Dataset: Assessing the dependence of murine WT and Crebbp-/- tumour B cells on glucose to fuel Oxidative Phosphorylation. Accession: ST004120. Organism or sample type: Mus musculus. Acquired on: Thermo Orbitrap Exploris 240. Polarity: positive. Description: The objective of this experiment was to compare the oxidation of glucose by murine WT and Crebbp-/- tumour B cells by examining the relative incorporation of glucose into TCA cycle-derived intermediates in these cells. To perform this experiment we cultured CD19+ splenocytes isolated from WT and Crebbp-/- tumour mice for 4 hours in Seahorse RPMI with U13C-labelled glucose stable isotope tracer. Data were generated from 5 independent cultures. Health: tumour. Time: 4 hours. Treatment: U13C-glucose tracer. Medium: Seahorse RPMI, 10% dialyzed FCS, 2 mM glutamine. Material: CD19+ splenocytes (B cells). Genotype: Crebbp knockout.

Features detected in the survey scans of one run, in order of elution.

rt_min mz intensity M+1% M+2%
8.51 784.999 1.1e5 - -
8.51 98.071 7.3e4 - -
8.51 254.045 5.6e4 - -
8.52 710.285 1.7e5 - -
8.52 389.097 1.5e5 - -
8.52 197.041 1.1e5 - -
8.52 456.201 9.8e4 - -
8.52 405.191 6.1e4 - -
8.52 227.139 4.9e4 - -
8.54 212.090 4.7e5 - -
8.54 358.122 3.1e5 - -
8.54 336.140 2.8e5 - -
8.54 245.113 2.4e5 - -
8.54 367.102 9.7e4 - -
8.54 746.200 9.0e4 - -
8.54 235.000 8.5e4 - -
8.54 383.205 6.9e4 - -
8.54 158.081 6.8e4 - -
8.54 569.210 5.9e4 - -
8.54 169.097 5.4e4 - -
8.54 299.160 4.8e4 - -
8.55 745.600 5.9e4 - -
8.55 208.133 5.6e4 - -
8.55 232.118 5.5e4 - -
8.55 209.154 5.3e4 - -
8.57 281.057 7.3e4 - -
8.57 228.037 7.2e4 - -
8.57 237.076 4.9e4 - -
8.58 219.023 7.2e4 - -
8.58 144.066 5.7e4 - -
8.58 463.136 5.1e4 - -
8.58 265.080 4.9e4 - -
8.60 656.253 3.9e5 23 -
8.60 745.799 1.4e5 - -
8.60 785.051 8.5e4 - -
8.60 427.154 8.2e4 - -
8.60 234.084 5.2e4 - -
8.62 889.457 6.8e4 - -
8.62 301.147 5.8e4 - -
8.62 294.134 5.8e4 - -
